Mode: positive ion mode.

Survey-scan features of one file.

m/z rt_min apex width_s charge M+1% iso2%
158.966 0.45 7.3e1 5 - - -
158.964 0.60 6.7e1 14 - - -
639.890 0.70 1.8e2 3 - - -
224.994 0.70 1.6e2 4 - - -
642.887 0.70 1.3e2 3 - - -
183.966 0.70 1.1e2 4 - - -
112.971 0.70 7.6e1 4 - - -
525.911 0.70 5.6e1 4 - - -
441.890 0.70 4.3e1 4 - - -
110.002 0.71 7.5e2 4 - - -
223.991 0.71 4.4e2 4 - - -
182.964 0.71 2.9e2 5 - - -
112.008 0.71 2.8e2 5 - - -
111.012 0.71 2.7e2 5 - - -
640.888 0.71 2.5e2 3 - - -
140.964 0.71 2.1e2 5 - - -
254.946 0.71 1.9e2 4 - - -
638.887 0.71 1.8e2 3 - - -
382.937 0.71 1.6e2 4 - - -
151.038 0.71 1.4e2 5 - - -
413.887 0.71 1.3e2 4 - - -
669.841 0.71 1.2e2 3 - - -
268.953 0.71 1.1e2 4 - - -
671.835 0.71 1.1e2 4 - - -
184.965 0.71 1.1e2 4 - - -
114.990 0.71 9.9e1 4 - - -
672.842 0.71 8.5e1 4 - - -
201.979 0.71 7.9e1 3 - - -
200.977 0.72 2.5e2 4 - - -
213.919 0.72 1.7e2 4 - - -
641.882 0.72 1.3e2 3 - - -
299.908 0.72 8.8e1 4 - - -
214.919 0.72 5.7e1 3 - - -
100.028 0.72 5.2e1 5 - - -
673.836 0.72 4.3e1 3 - - -
524.905 0.73 5.4e1 4 - - -
141.965 0.74 4.8e1 4 - - -
526.763 0.77 4.0e2 4 - - -
274.878 0.77 3.6e2 3 - - -
610.725 0.77 1.2e2 3 - - -
678.713 0.77 6.7e1 3 - - -
442.803 0.78 2.3e2 3 - - -
528.763 0.78 1.9e2 4 - - -
190.915 0.78 1.2e2 3 - - -
291.857 0.78 1.2e2 3 - - -
206.884 0.79 1.6e3 3 - - -
124.926 0.79 2.0e2 3 - - -
700.642 0.79 1.5e2 2 - - -
784.601 0.79 1.4e2 2 - - -
364.794 0.79 1.1e2 2 - - -
884.542 0.79 9.6e1 3 - - -
1038.487 0.79 9.5e1 2 - - -
862.605 0.79 9.1e1 3 - - -
358.837 0.79 8.0e1 4 - - -
864.600 0.79 7.2e1 3 - - -
1042.487 0.79 6.7e1 2 - - -
1020.528 0.79 5.9e1 3 - - -
938.556 0.79 5.8e1 2 - - -
876.535 0.79 5.3e1 3 - - -
874.539 0.79 5.3e1 2 - - -
1088.469 0.79 4.9e1 3 - - -
1190.427 0.79 4.5e1 2 - - -
290.848 0.79 2.7e3 3 - - -
122.925 0.79 9.5e2 4 - - -
292.851 0.79 9.2e2 3 - - -
542.735 0.79 8.1e2 3 - - -
458.774 0.79 6.8e2 3 - - -
208.888 0.79 4.9e2 3 - - -
544.733 0.79 4.3e2 5 - - -
212.848 0.79 3.2e2 5 - - -
460.773 0.79 3.2e2 5 - - -
380.771 0.79 2.7e2 2 - - -
294.852 0.79 1.1e2 3 - - -
796.617 0.79 7.6e1 3 - - -
1130.449 0.79 5.9e1 3 - - -
720.625 0.79 5.3e1 4 - - -
718.608 0.80 1.2e2 4 - - -
622.652 0.80 4.0e1 3 - - -
175.121 0.82 1.6e2 2 - - -
446.764 0.83 1.2e2 2 - - -
305.143 0.83 1.0e2 3 - - -
134.047 0.83 6.0e1 2 - - -
430.788 0.83 5.1e1 2 - - -
104.106 0.84 4.7e2 5 - - -
147.079 0.84 1.9e2 2 - - -
184.077 0.84 1.2e2 2 - - -
130.051 0.85 3.3e2 4 - - -
186.020 0.85 8.1e1 2 - - -
148.060 0.85 4.7e2 3 1 9 -
102.055 0.85 9.8e1 4 - - -
219.031 0.87 1.3e2 6 - - -
219.028 0.88 1.2e2 4 - - -
381.085 0.90 1.4e2 2 - - -
457.118 0.90 5.4e1 3 - - -
293.069 0.90 2.6e2 4 - - -
263.020 0.92 4.2e2 4 - - -
116.071 0.92 2.9e2 2 - - -
247.048 0.92 7.5e1 7 - - -
490.183 0.93 1.9e2 4 - - -
489.200 0.93 8.3e1 3 - - -
543.137 0.94 5.8e2 3 1 22 13
365.111 0.94 3.7e2 5 - - -
723.204 0.94 3.1e2 3 1 32 15
335.069 0.94 2.8e2 3 - - -
127.041 0.94 2.0e2 2 - - -
145.052 0.94 1.4e2 3 - - -
361.137 0.94 9.7e1 3 - - -
123.057 0.94 7.6e1 2 - - -
382.087 0.95 6.3e2 6 - - -
383.085 0.95 4.8e2 4 1 20 -
276.124 0.95 2.0e2 3 - - -
738.157 0.95 1.2e2 3 1 61 -
163.061 0.95 9.8e1 3 - - -
476.169 0.95 6.6e1 3 - - -
837.141 0.96 4.4e1 6 - - -
396.044 0.96 7.2e1 4 1 35 -
837.153 0.96 4.2e1 5 - - -
517.008 0.98 1.0e2 3 - - -
118.088 1.01 8.8e1 4 - - -
277.036 1.12 4.2e1 6 - - -
263.018 1.22 6.9e1 4 - - -
118.087 1.29 1.3e2 4 - - -
348.072 1.31 6.6e2 3 - - -
364.071 1.31 5.1e1 4 - - -
242.992 1.34 5.6e1 6 - - -
185.012 1.34 8.5e1 5 - - -
133.035 1.41 6.0e1 5 - - -
150.061 1.42 1.0e2 3 - - -
141.019 1.48 4.2e1 5 - - -
169.014 1.49 1.5e2 5 1 10 -
405.988 1.49 4.8e1 3 - - -
462.987 1.49 4.8e1 3 - - -
242.995 1.50 1.2e2 5 - - -
222.065 1.50 4.8e1 4 - - -
437.979 1.51 1.5e2 4 - - -
393.987 1.51 1.8e2 4 1 19 -
129.020 1.51 1.6e2 5 1 6 -
139.006 1.51 1.4e2 4 - - -
438.991 1.51 1.4e2 4 - - -
157.016 1.52 5.6e1 4 - - -
141.962 1.62 5.1e1 6 1 10 -
158.963 1.70 4.4e1 9 - - -
123.045 1.76 2.0e2 10 - - -
165.056 1.77 1.9e2 11 - - -
141.961 1.78 5.7e1 7 - - -
323.085 1.80 5.2e1 3 - - -
130.050 1.80 5.1e1 5 - - -
141.964 1.80 4.8e1 5 - - -
322.088 1.81 2.5e2 3 2 30 -
643.168 1.81 1.1e2 3 - - -
514.136 1.81 5.7e1 2 - - -
644.191 1.81 4.2e1 3 - - -
332.140 1.83 2.0e2 3 - - -
113.037 1.84 6.3e1 3 - - -
613.165 1.87 2.4e2 5 1 26 -
484.123 1.87 1.0e2 3 - - -
308.090 1.87 8.9e1 3 - - -
538.129 1.87 4.2e1 4 - - -
307.082 1.88 3.4e2 4 2 25 -
165.055 1.88 3.3e2 3 - - -
136.078 1.88 1.7e2 3 1 12 -
355.083 1.88 5.7e1 2 - - -
113.966 1.88 4.1e1 11 - - -
101.024 1.89 1.3e2 3 - - -
307.589 1.89 8.7e1 4 - - -
289.975 1.89 7.5e1 3 - - -
346.061 1.89 6.4e1 3 - - -
241.159 1.89 4.3e1 9 - - -
170.049 1.93 5.5e1 2 - - -
132.101 1.96 3.5e2 3 1 12 -
269.113 1.98 1.9e2 4 - - -
136.064 1.98 1.8e2 3 - - -
268.102 1.99 9.9e2 4 - - -
158.962 2.01 6.4e1 8 - - -
284.102 2.04 4.7e1 3 - - -
133.107 2.05 6.4e1 2 - - -
152.060 2.05 5.9e1 2 - - -
141.961 2.10 4.9e1 15 - - -
346.117 2.11 6.9e1 3 - - -
334.161 2.13 4.9e1 3 - - -
158.964 2.19 6.9e1 26 - - -
261.147 2.19 4.4e1 3 - - -
158.967 2.20 5.9e1 4 - - -
141.962 2.20 5.0e1 21 - - -
130.970 2.43 4.3e1 10 - - -
131.050 2.55 5.5e1 3 - - -
120.078 2.55 5.9e2 4 - - -
167.093 2.55 1.3e2 3 - - -
121.087 2.55 1.1e2 3 - - -
113.965 2.60 4.1e1 10 - - -
370.002 2.65 4.2e1 3 - - -
220.119 2.71 2.4e2 4 - - -
219.135 2.73 8.2e1 3 - - -
219.053 2.78 6.5e1 2 - - -
158.965 2.80 8.3e1 21 - - -
203.141 2.86 5.2e1 3 1 15 -
130.969 2.91 4.1e1 11 - - -
128.954 3.01 4.3e1 24 - - -
298.101 3.04 4.5e1 4 - - -
113.966 3.06 4.7e1 21 - - -
448.198 3.14 3.1e2 3 - - -
189.076 3.20 8.7e1 2 - - -
611.166 3.50 4.7e1 3 - - -
128.956 3.51 4.4e1 5 - - -
158.964 3.53 8.4e1 28 - - -
438.193 3.56 6.9e1 3 - - -
613.133 3.59 8.1e1 4 - - -
693.081 3.59 8.9e1 4 - - -
581.150 3.60 3.5e3 3 1 28 8
1161.299 3.60 8.0e1 2 - - -
563.144 3.60 6.3e1 3 - - -
608.104 3.60 4.9e1 4 - - -
158.965 3.64 7.4e1 3 - - -
449.112 3.66 6.6e1 3 - - -
467.124 3.66 5.1e1 5 - - -
113.967 3.67 4.4e1 23 - - -
595.162 3.78 9.7e1 3 1 36 58
634.071 3.78 6.0e1 7 - - -
1161.302 3.79 2.2e2 2 - - -
1741.444 3.79 1.2e2 3 1 96 -
1214.214 3.79 8.9e1 4 1 89 -
608.105 3.79 6.8e1 3 - - -
680.074 3.79 4.9e1 4 - - -
582.157 3.80 2.4e3 3 1 26 6
580.145 3.80 1.8e2 4 - - -
613.148 3.80 1.4e2 5 - - -
563.140 3.80 1.2e2 6 - - -
579.137 3.80 1.0e2 6 - - -
607.608 3.80 5.6e1 5 - - -
293.121 3.80 4.9e1 3 - - -
681.079 3.80 4.4e1 4 - - -
579.147 3.81 1.1e2 5 - - -
408.184 3.85 1.0e2 3 - - -
563.149 3.85 8.1e1 4 - - -
565.155 3.88 2.9e3 3 1 31 7
547.152 3.88 7.3e1 2 - - -
209.155 3.92 6.0e1 2 - - -
450.116 3.92 5.3e1 3 - - -
611.152 3.92 6.4e3 2 - - -
612.169 3.92 2.1e3 3 - - -
610.160 3.92 1.7e2 4 - - -
614.175 3.92 1.4e2 3 - - -
664.076 3.92 1.3e2 4 - - -
665.084 3.92 1.3e2 3 - - -
643.155 3.92 1.2e2 4 - - -
1221.322 3.92 9.5e1 3 1 49 -
609.149 3.93 7.5e1 4 - - -
1275.239 3.93 6.2e1 3 1 51 -
727.215 3.97 9.7e1 3 - - -
595.176 3.99 1.0e2 3 1 30 -
130.967 4.01 4.7e1 6 1 7 -
337.057 4.02 4.5e1 6 - - -
158.964 4.03 7.9e1 24 - - -
652.808 4.03 4.4e1 4 - - -
245.189 4.05 1.2e2 3 - - -
587.147 4.05 5.6e1 4 - - -
566.161 4.06 2.7e3 3 1 25 5
547.149 4.06 2.4e2 3 - - -
1694.460 4.06 9.4e1 2 1 60 -
956.136 4.07 7.6e1 2 - - -
727.223 4.07 4.2e1 5 - - -
339.064 4.08 1.7e3 2 - - -
340.077 4.08 4.4e2 3 1 21 -
730.052 4.08 1.1e2 2 1 47 -
437.996 4.08 7.7e1 4 - - -
434.015 4.08 5.7e1 5 - - -
611.168 4.09 1.3e2 4 1 30 -
450.117 4.11 3.6e2 3 1 23 -
448.105 4.12 5.9e1 3 - - -
773.204 4.14 4.1e1 4 - - -
565.153 4.15 3.6e3 4 1 32 -
547.146 4.15 1.2e2 5 - - -
113.966 4.21 4.6e1 24 - - -
236.184 4.25 2.7e2 4 - - -
596.172 4.28 1.9e3 4 1 26 -
433.118 4.28 2.2e2 3 - - -
648.083 4.28 1.5e2 5 - - -
649.084 4.29 1.1e2 3 - - -
617.150 4.29 5.5e1 3 - - -
480.228 4.34 3.7e2 3 1 25 -
757.202 4.38 3.4e3 3 1 33 11
565.164 4.38 1.0e2 3 - - -
760.220 4.38 9.5e1 3 - - -
179.073 4.38 7.4e1 3 - - -
811.126 4.38 4.7e1 3 - - -
1302.269 4.41 4.6e1 3 - - -
787.213 4.41 2.7e3 3 1 37 12
626.184 4.41 2.2e3 4 1 26 6
482.242 4.41 2.3e2 3 1 33 -
463.127 4.41 1.2e2 3 1 26 -
790.231 4.41 8.6e1 5 - - -
678.096 4.42 1.1e2 4 - - -
679.099 4.42 8.9e1 4 - - -
1303.272 4.43 4.7e1 5 1 52 -
535.149 4.44 2.4e2 3 - - -
480.229 4.46 3.1e2 3 1 29 -
141.963 4.46 4.1e1 17 - - -
158.964 4.46 9.3e1 31 - - -
483.244 4.51 4.1e1 3 - - -
683.150 4.52 4.7e2 3 1 34 11
596.170 4.52 4.7e1 3 - - -
113.966 4.54 5.5e1 31 - - -
433.116 4.55 2.3e2 3 - - -
434.128 4.55 5.3e1 2 - - -
339.074 4.63 2.1e2 3 - - -
504.207 4.64 1.1e2 3 - - -
358.145 4.64 6.5e1 3 - - -
323.134 4.64 6.5e1 4 - - -
503.196 4.65 3.6e2 3 1 30 -
311.132 4.65 1.1e2 4 - - -
520.197 4.65 1.1e2 3 - - -
593.153 4.65 9.1e1 6 1 31 -
538.228 4.65 8.2e1 3 - - -
757.201 4.66 1.8e2 3 1 37 -
147.045 4.68 1.8e2 3 - - -
463.124 4.72 2.4e2 4 - - -
449.116 4.73 2.0e2 6 - - -
449.110 4.74 1.8e2 4 1 27 -
479.124 4.75 6.0e1 4 - - -
321.064 4.76 7.6e1 3 - - -
130.968 4.78 5.2e1 63 - - -
128.955 4.80 4.5e1 24 - - -
801.230 4.85 4.4e3 3 1 37 11
855.142 4.85 4.8e1 3 - - -
741.207 4.85 1.8e3 4 1 40 11
331.085 4.85 3.4e2 4 1 20 -
177.057 4.85 5.2e1 4 - - -
771.218 4.86 5.5e3 4 1 35 10
493.137 4.86 3.3e2 4 1 27 -
825.136 4.87 6.8e1 4 1 37 -
824.145 4.88 6.9e1 4 - - -
655.187 4.90 1.7e2 3 - - -
347.078 4.90 5.4e1 2 - - -
515.161 4.94 8.3e1 4 1 30 -
577.156 4.96 4.6e1 7 - - -
182.192 4.97 8.7e1 5 - - -
671.199 4.98 5.2e1 4 - - -
639.194 5.03 5.5e2 4 1 34 10
609.179 5.06 5.2e1 4 - - -
577.157 5.09 3.0e2 3 1 27 -
625.181 5.11 2.2e2 3 1 32 13
741.206 5.12 1.9e2 4 - - -
742.221 5.12 6.7e1 4 - - -
801.225 5.15 8.0e1 3 - - -
771.218 5.16 2.4e2 4 1 37 16
113.965 5.18 5.5e1 17 - - -
111.021 5.20 4.2e1 21 - - -
353.095 5.23 1.9e2 7 - - -
859.199 5.25 3.5e2 3 1 40 18
331.088 5.28 6.9e1 5 - - -
1038.175 5.28 6.9e1 4 1 100 -
496.160 5.28 6.3e1 5 - - -
493.129 5.29 3.3e3 4 - - -
494.139 5.29 1.0e3 4 - - -
985.265 5.29 5.0e2 3 1 52 19
495.149 5.29 2.4e2 4 - - -
829.193 5.29 6.4e1 4 - - -
588.089 5.29 5.0e1 4 - - -
492.130 5.30 6.1e1 5 - - -
463.126 5.31 2.2e2 3 - - -
464.137 5.31 5.3e1 3 - - -
191.146 5.34 6.2e1 3 - - -
133.104 5.34 5.1e1 3 - - -
128.953 5.37 4.5e1 8 - - -
130.970 5.40 5.1e1 9 - - -
113.967 5.46 5.3e1 9 - - -
831.240 5.50 1.6e2 3 1 39 15
493.140 5.51 2.1e2 4 1 31 -
689.215 5.52 2.8e2 4 1 36 -
515.156 5.52 9.5e1 4 - - -
719.222 5.53 2.6e2 4 1 34 13
141.963 5.54 4.2e1 13 - - -
128.955 5.55 4.8e1 31 - - -
719.222 5.62 4.7e1 4 - - -
130.969 5.64 6.0e1 16 - - -
801.229 5.66 1.4e2 4 - - -
689.213 5.70 2.7e2 5 - - -
411.042 5.77 2.1e2 4 1 29 10
579.143 5.78 5.3e1 6 - - -
186.964 5.82 4.7e1 7 - - -
557.165 5.83 6.0e1 5 - - -
130.971 5.83 4.7e1 5 1 11 -
186.960 5.94 4.1e1 6 - - -
1461.552 5.94 4.2e1 3 - - -
141.962 6.04 4.3e1 9 - - -
186.960 6.08 4.2e1 7 - - -
128.952 6.09 5.3e1 6 - - -
113.966 6.10 5.8e1 50 - - -
130.970 6.14 6.2e1 8 - - -
689.210 6.14 5.0e1 6 - - -
111.023 6.19 5.8e1 5 - - -
111.019 6.26 5.0e1 4 - - -
186.958 6.36 4.2e1 6 - - -
557.171 6.38 1.6e2 5 1 35 -
796.276 6.38 7.5e1 6 - - -
761.234 6.39 3.6e2 5 1 38 -
128.955 6.45 5.4e1 30 - - -
186.961 6.46 4.1e1 10 - - -
186.959 6.60 4.1e1 6 - - -
128.953 6.66 5.0e1 14 - - -
